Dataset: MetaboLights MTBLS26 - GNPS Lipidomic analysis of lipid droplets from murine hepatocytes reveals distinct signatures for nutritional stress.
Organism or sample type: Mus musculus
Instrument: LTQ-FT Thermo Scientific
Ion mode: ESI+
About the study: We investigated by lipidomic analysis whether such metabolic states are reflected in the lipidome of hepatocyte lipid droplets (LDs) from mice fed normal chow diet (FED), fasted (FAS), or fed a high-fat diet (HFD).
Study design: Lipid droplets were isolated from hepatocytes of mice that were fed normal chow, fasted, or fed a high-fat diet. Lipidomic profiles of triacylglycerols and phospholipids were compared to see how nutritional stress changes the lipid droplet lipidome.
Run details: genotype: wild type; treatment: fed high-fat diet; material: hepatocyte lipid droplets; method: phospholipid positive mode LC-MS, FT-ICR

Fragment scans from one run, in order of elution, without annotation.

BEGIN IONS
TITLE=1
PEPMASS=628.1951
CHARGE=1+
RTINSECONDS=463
610.3682 26
592.7591 13
467.5480 10
466.2979 100
465.3142 23
445.0047 7
428.1457 3
371.1133 13
355.1637 15
328.1903 11
327.2945 15
223.1072 6
END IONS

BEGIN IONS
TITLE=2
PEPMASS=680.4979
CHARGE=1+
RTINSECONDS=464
663.4143 9
662.6851 42
645.5062 8
644.3790 13
622.4136 100
612.0490 24
597.1818 4
577.8182 3
505.5899 7
472.2165 8
407.3456 19
383.4532 12
381.2415 18
353.1818 3
342.8624 7
330.0445 6
184.2237 22
END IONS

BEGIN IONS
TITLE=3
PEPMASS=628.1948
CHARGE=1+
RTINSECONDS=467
610.3547 27
592.8043 9
569.4918 5
467.4496 11
466.3503 100
465.3508 44
446.3148 3
445.2009 4
439.3038 9
428.3031 17
370.9466 12
355.1223 23
341.3092 4
328.2292 16
327.2306 12
279.1310 2
223.1519 13
206.9128 3
END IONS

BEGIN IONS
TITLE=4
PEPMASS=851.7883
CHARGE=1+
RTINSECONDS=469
834.5165 11
579.5667 4
578.4527 100
577.4789 49
552.5295 33
551.4446 25
END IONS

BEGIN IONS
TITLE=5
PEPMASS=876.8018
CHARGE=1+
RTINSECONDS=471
860.0405 3
859.5164 28
604.8198 3
603.4421 72
602.4712 7
579.5181 3
577.4680 100
576.8626 15
END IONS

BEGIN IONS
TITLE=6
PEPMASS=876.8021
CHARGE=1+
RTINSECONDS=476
859.8512 13
859.3355 22
603.4066 65
602.4358 4
579.5074 3
578.4733 3
577.4542 100
576.4429 4
575.5723 4
END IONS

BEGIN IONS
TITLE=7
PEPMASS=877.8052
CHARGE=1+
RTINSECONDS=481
860.5214 34
842.6445 3
604.4193 60
603.4457 31
578.4550 100
577.4518 58
END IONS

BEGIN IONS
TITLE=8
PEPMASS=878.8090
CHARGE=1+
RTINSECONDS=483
861.9356 17
861.3831 26
712.5588 2
605.4915 76
604.4764 53
603.5071 9
579.5009 100
578.4445 88
577.4111 37
576.5672 2
END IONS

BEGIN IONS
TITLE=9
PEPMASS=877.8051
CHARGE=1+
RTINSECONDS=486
860.5416 28
859.7410 3
606.5636 2
604.3806 74
603.3510 37
580.4486 3
578.5494 100
577.5038 69
576.4750 3
END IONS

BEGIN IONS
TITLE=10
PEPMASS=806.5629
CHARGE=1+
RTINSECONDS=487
789.2410 2
788.3725 100
771.7122 2
738.1255 2
670.5859 2
644.6696 2
626.2889 3
533.3704 2
509.3384 2
507.4555 4
506.5368 3
482.0416 17
464.4291 56
446.2713 2
264.1749 8
END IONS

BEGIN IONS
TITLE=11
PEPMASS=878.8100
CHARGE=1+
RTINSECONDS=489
861.6572 24
605.4587 65
604.4631 54
603.5296 16
579.4540 94
578.4668 100
577.3427 35
END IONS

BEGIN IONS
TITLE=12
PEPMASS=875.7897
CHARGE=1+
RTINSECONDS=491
858.6486 100
857.7266 4
840.6437 4
807.0839 3
604.3712 19
603.5733 8
602.4584 76
601.5058 29
578.5745 33
577.5292 16
576.4788 63
575.4272 31
555.4072 3
528.6284 3
339.2248 3
END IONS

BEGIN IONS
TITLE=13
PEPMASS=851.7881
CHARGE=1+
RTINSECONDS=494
834.3732 10
580.5386 5
579.5330 3
578.4518 100
577.4623 55
576.4849 3
552.4153 35
551.4312 22
END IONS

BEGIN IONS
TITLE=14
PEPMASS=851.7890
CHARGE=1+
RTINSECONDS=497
834.5362 7
579.4960 3
578.4556 100
577.4609 53
552.4006 37
551.4018 19
550.4784 3
END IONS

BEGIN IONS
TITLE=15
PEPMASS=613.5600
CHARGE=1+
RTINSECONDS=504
596.3781 56
595.5118 14
578.6231 60
560.4045 9
544.7957 60
486.7195 11
407.2871 16
358.9663 8
358.0652 100
357.0132 88
356.0071 48
355.1604 17
340.2240 24
339.2275 13
314.2127 22
313.1746 55
274.9598 11
267.9959 11
END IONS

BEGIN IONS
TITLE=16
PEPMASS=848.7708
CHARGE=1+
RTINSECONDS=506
831.4901 14
603.3651 9
577.4292 70
576.5498 2
575.4160 100
574.7614 4
551.4603 18
549.4191 48
END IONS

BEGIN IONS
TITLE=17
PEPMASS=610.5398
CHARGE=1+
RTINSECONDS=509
593.3411 10
592.4451 3
575.5273 12
486.4087 4
370.9005 6
354.9775 100
339.3815 5
337.3905 4
313.2963 11
281.1416 8
267.0562 6
221.1588 6
END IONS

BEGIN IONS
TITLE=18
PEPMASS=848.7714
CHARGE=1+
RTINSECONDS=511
831.4785 16
603.4902 7
577.9429 3
577.3879 60
575.3923 100
574.4120 3
551.4167 16
549.4003 49
END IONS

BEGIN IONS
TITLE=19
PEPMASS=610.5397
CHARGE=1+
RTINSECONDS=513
593.4954 5
592.9833 4
592.4792 5
575.5291 12
574.9341 5
486.5381 10
455.4505 2
371.1075 5
355.0950 100
339.3184 4
337.2604 3
313.3423 11
311.2491 4
281.1062 6
267.1108 4
221.1651 4
END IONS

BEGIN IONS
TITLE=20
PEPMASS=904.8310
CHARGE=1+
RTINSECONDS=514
887.7820 26
836.2293 3
631.4937 17
630.4001 3
605.5090 100
604.5453 42
603.4982 64
598.5013 3
577.5389 31
575.5582 5
574.5917 3
END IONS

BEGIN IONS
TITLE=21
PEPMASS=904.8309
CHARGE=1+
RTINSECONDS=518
887.7651 16
869.7746 5
836.2900 6
648.8578 3
631.5787 18
630.5013 3
605.5057 100
604.4526 42
603.4544 23
579.5953 3
577.6146 33
END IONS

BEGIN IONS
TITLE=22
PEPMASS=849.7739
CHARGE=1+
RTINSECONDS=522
832.5121 15
781.2685 3
604.3347 11
578.4037 62
577.4293 33
576.4083 100
575.4189 58
552.3794 16
551.4057 5
550.5016 50
549.4039 31
END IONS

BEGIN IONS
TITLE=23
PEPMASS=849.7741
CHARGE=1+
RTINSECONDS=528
832.4597 22
604.4140 11
603.5042 4
578.4482 58
577.4768 30
576.3820 100
575.4377 44
552.5355 16
551.3943 6
550.4453 39
549.3906 33
END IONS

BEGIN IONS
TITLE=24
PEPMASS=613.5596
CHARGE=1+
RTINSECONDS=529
596.5372 30
595.9262 67
578.4327 42
556.8050 15
544.8696 18
440.3235 14
374.2286 11
368.4114 9
358.0728 87
357.0612 100
356.1046 67
354.9924 58
341.9468 20
340.3152 46
339.2283 38
314.0576 23
313.2680 43
269.1327 20
END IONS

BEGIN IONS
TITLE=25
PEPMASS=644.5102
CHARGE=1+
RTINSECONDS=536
626.8671 11
626.2918 100
614.2281 7
586.9496 3
576.7259 8
570.5992 2
537.2253 2
482.5564 11
464.3161 34
444.3112 2
388.4082 2
239.0495 4
227.0475 4
199.0923 4
END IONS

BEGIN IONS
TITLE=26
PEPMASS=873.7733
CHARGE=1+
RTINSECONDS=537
856.6708 100
816.6801 6
758.5936 5
602.4871 44
601.5111 6
600.3381 21
599.2728 2
578.3636 2
576.4448 35
574.5488 32
573.3411 19
500.3636 3
316.8182 2
291.2234 7
END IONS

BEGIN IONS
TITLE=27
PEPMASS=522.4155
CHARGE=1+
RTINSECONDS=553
505.9223 2
505.2152 74
504.1703 4
503.5852 4
487.2872 19
459.0211 2
453.9817 3
385.9013 2
361.2658 30
287.1936 42
283.0615 2
269.3087 14
259.2449 3
203.1091 4
201.1015 100
END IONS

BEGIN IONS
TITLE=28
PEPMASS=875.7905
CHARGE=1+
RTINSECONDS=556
858.5992 100
840.5565 5
604.6046 23
603.5189 6
602.4549 92
601.4611 49
578.5500 45
577.5757 22
576.3510 63
575.3354 34
END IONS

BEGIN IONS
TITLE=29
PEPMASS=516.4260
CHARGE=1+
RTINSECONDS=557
499.4018 3
498.8596 4
481.2169 24
471.0310 100
458.2299 4
447.7206 21
430.2227 2
415.1777 67
405.8667 2
379.8212 5
355.3358 12
341.1828 7
327.2299 3
275.1416 4
243.2754 2
END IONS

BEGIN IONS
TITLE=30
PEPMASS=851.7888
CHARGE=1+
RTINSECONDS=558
834.5625 9
580.5847 2
579.4222 2
578.4550 100
577.3907 41
576.5302 3
552.3980 33
551.4329 20
550.4817 2
END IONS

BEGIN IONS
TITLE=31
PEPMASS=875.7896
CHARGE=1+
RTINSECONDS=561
858.5580 100
840.7164 8
604.4934 20
603.1919 6
602.4453 64
601.5045 28
578.4389 35
577.4472 14
576.4794 64
575.4632 18
END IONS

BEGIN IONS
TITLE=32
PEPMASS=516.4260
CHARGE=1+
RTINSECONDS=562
499.4000 3
498.1880 7
481.4139 20
471.2324 100
448.7711 3
447.9091 8
427.1398 3
415.2476 87
407.7253 11
400.4060 6
359.1382 3
327.3138 12
295.3184 3
242.9615 15
END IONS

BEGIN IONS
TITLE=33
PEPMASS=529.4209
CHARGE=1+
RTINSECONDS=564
512.1342 8
511.3354 51
510.7660 9
499.4546 6
494.2223 12
483.4173 12
482.7775 16
462.0860 26
460.7049 100
404.0909 6
392.8445 17
385.3192 29
364.9549 10
340.4112 10
263.0000 5
255.8717 11
232.1372 12
207.1408 10
END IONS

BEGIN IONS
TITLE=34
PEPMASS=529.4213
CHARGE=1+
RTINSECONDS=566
512.1818 5
511.5977 7
494.4563 56
486.0885 13
470.6889 10
469.4157 10
460.8958 100
458.2727 4
443.7273 5
425.3156 9
403.1818 3
385.2603 67
384.1785 13
368.0485 9
328.3155 8
249.0909 3
229.0048 20
223.1242 9
END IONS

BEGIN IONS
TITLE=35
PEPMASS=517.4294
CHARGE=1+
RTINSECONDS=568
499.0912 42
489.3636 5
482.1328 10
472.2144 60
471.5435 34
470.8236 17
464.7685 7
448.7091 73
443.9091 4
418.9567 15
416.1519 100
380.9169 30
355.3610 18
349.2744 14
330.9091 3
328.3891 55
172.9628 9
145.0909 4
END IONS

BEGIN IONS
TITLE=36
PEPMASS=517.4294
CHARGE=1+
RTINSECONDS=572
500.2274 10
499.5081 59
490.7273 5
485.6765 17
472.1739 65
471.4046 17
457.0000 6
448.8468 100
419.3161 10
416.0033 19
390.7763 15
381.0326 60
328.1197 46
327.2689 26
251.3180 19
207.1380 12
181.1436 12
167.1818 8
END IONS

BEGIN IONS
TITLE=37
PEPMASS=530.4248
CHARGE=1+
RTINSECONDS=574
521.5444 14
513.5037 10
495.4287 100
485.2506 75
483.8182 5
481.9976 13
462.7972 58
461.9176 11
453.3177 7
404.2265 11
394.7570 44
393.8652 15
393.0000 5
369.0957 11
358.9286 19
291.2221 12
257.1664 32
155.1386 7
END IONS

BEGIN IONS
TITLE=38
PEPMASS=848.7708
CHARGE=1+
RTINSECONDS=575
831.6093 15
830.8395 3
603.5330 9
577.4169 67
576.3024 3
575.4187 100
551.3887 16
549.3865 50
END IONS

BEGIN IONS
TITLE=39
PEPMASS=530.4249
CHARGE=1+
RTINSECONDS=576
513.2357 12
512.4424 100
495.3862 96
485.3217 12
462.8103 38
461.8394 86
411.1836 19
397.2677 19
393.7799 14
385.2274 13
383.3667 28
369.4324 44
359.2241 18
355.4068 15
341.1740 42
316.8658 14
304.1309 13
257.1782 33
END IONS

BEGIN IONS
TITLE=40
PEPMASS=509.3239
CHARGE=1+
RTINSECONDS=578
500.5880 9
491.0000 3
476.9645 9
467.6906 13
464.0948 28
463.1182 100
440.7467 86
426.9182 13
409.3636 5
378.9091 3
364.9525 7
263.2332 9
253.0447 7
221.2227 8
END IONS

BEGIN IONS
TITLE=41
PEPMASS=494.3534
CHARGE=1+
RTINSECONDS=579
350.1967 100
349.2133 49
328.1738 33
327.1683 14
END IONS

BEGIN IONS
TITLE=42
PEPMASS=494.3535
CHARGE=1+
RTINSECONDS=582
350.1362 100
349.1768 45
328.2174 28
327.1887 14
END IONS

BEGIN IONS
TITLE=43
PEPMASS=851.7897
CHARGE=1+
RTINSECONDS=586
834.5844 9
580.5377 3
578.4473 100
577.4125 59
552.4619 41
551.3991 16
END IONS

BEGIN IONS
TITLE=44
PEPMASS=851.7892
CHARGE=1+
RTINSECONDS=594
834.5165 9
580.4413 3
578.4548 100
577.4514 50
552.5197 38
551.4301 17
END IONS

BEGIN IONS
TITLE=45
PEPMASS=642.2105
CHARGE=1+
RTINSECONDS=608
624.6586 13
606.9296 15
592.7859 100
592.0399 17
576.9921 6
576.3553 4
552.8141 4
453.3354 10
444.9961 31
370.8798 54
369.2868 22
368.1832 7
367.1472 12
355.0536 79
342.2275 13
341.3624 21
223.1293 16
207.1462 9
END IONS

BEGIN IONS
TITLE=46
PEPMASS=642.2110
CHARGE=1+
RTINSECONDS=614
623.6715 6
606.9625 10
606.3549 8
592.8560 100
592.0609 20
573.5972 9
453.4590 6
444.9683 19
429.1869 4
372.8676 4
370.8974 56
369.2975 17
368.2249 4
355.0802 68
342.3213 21
341.3212 29
223.0126 16
206.8694 14
END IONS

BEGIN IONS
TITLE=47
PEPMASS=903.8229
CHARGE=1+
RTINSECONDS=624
886.7094 30
868.5034 4
630.5349 8
604.5051 100
603.4446 51
578.4178 3
END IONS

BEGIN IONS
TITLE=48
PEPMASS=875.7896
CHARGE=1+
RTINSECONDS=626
858.6182 100
840.5340 8
816.5466 7
807.6889 8
604.6236 17
603.4225 11
602.5110 59
601.5397 17
589.4008 3
578.5208 42
577.6453 30
576.4781 56
575.8182 2
575.2558 36
262.0491 4
END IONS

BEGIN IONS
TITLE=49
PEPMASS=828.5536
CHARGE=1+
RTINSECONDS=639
810.4454 11
809.6270 7
769.4400 84
768.4215 100
767.3617 15
759.4559 8
741.3928 10
645.3830 8
644.5506 12
627.6834 7
553.3297 11
550.3666 17
548.4092 7
526.3766 6
520.3615 8
518.4099 18
500.5099 10
184.1420 15
END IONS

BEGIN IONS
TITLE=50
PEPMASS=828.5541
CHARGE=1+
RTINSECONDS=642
809.8120 4
809.2970 8
769.2470 22
768.2997 100
759.6594 9
741.5557 3
692.7252 3
644.5010 4
643.5073 3
589.6856 4
554.3659 4
550.3639 9
542.2718 4
526.2751 9
524.2701 6
518.3925 7
500.5138 6
184.1629 12
END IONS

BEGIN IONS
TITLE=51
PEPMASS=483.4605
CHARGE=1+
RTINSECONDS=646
465.3035 100
464.7071 3
414.6942 4
339.2235 14
227.1325 3
201.0681 11
END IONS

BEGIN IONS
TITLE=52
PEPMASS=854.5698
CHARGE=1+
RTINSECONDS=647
795.0813 7
794.3350 8
786.4896 100
767.4976 10
766.5404 6
671.5129 18
631.3412 14
591.4784 16
580.4809 31
579.5015 49
578.5208 17
577.4135 7
568.3333 15
553.4174 6
552.6563 14
551.4812 5
550.3668 18
526.3956 26
END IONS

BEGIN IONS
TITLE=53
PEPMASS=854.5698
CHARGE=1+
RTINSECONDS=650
836.7111 5
808.5569 7
795.1702 5
794.2397 7
786.3746 100
767.4767 14
766.4824 19
631.4554 7
597.4199 6
591.3861 6
580.4526 43
579.4891 23
578.4484 22
568.3600 15
554.5566 7
552.3941 6
550.3730 15
526.4343 23
END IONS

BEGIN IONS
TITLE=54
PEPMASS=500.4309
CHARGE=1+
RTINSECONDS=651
483.2919 100
482.7429 60
465.3099 76
431.9474 3
339.1764 35
201.1180 40
END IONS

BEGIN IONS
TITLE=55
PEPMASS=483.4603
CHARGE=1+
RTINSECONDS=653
465.2679 100
339.2168 16
265.2694 3
227.1675 2
201.0634 11
END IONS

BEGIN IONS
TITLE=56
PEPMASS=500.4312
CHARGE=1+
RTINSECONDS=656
483.2310 100
482.5095 26
465.3434 61
339.2002 31
201.0708 31
END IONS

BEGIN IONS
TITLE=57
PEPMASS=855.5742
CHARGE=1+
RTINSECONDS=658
837.5615 7
795.4661 9
787.3233 100
786.4086 8
599.5844 6
592.2770 6
591.3670 5
580.7370 9
573.4081 7
569.1797 9
568.3564 32
553.4510 7
551.3351 7
550.3765 9
527.3437 13
526.2914 23
302.9781 17
283.1492 8
END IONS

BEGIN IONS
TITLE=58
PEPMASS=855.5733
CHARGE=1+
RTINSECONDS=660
809.5361 6
795.2595 7
787.4722 100
786.4569 19
718.5342 7
621.1362 6
592.5671 7
591.2579 14
579.4958 7
569.3455 10
568.2641 21
551.4832 15
550.3503 18
544.4480 22
527.1953 37
526.2246 16
511.0679 10
321.3668 6
END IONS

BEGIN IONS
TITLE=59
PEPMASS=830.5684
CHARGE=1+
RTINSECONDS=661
811.8026 9
784.3513 14
770.5030 19
743.4810 49
742.6979 10
730.2672 7
685.2645 52
684.2875 11
674.5689 12
645.3605 100
623.5792 17
605.3893 42
568.3122 11
550.2389 52
526.2649 24
520.2112 14
502.3000 16
208.0949 14
END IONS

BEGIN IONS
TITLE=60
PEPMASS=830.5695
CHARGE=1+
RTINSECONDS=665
812.6066 12
771.3124 12
770.3252 32
769.4601 8
743.3362 54
742.4814 19
741.5124 8
685.3424 23
684.4995 12
645.4782 100
633.2803 10
623.5478 8
605.3444 31
550.4165 25
526.3371 15
520.4218 11
502.3506 35
184.1118 9
END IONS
